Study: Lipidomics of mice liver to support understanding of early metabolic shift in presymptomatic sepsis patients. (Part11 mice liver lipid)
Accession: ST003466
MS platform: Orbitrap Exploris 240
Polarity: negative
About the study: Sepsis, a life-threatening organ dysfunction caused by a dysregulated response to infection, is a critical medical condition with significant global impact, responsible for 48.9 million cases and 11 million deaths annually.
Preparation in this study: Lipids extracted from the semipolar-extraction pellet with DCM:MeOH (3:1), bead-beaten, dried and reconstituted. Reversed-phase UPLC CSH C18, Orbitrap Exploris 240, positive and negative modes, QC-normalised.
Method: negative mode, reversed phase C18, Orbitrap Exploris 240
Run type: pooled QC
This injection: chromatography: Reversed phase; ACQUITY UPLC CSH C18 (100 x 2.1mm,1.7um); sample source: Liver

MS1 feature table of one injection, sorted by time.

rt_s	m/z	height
635	892.177	2.3e5
635	599.099	2.0e5
635	1151.129	1.7e5
636	1127.176	9.6e5
636	1120.135	3.8e5
636	1069.218	3.7e5
636	880.124	2.2e5
636	1071.154	1.9e5
636	1164.203	1.8e5
637	943.184	3.2e5
637	1164.122	3.1e5
637	860.542	3.4e5
637	945.182	3.1e5
637	1067.219	2.3e5
638	235.926	4.7e5
638	249.978	4.4e5
638	231.932	2.3e5
638	1165.202	1.7e5
638	1104.111	1.6e6
638	1142.081	2.3e5
638	1129.115	2.2e5
638	971.195	2.1e5
639	875.145	1.0e6
639	1011.201	9.6e5
639	803.105	8.7e5
639	804.105	7.3e5
639	1001.171	2.4e5
639	944.186	2.0e5
639	1163.203	1.8e5
640	1003.168	2.7e5
640	584.526	2.4e5
641	1129.178	3.2e5
642	1146.090	2.0e5
642	1138.066	1.7e5
650	705.512	2.3e5
652	818.591	2.5e5
652	891.176	5.5e5
652	977.152	4.0e5
652	777.473	3.6e5
652	776.341	2.4e5
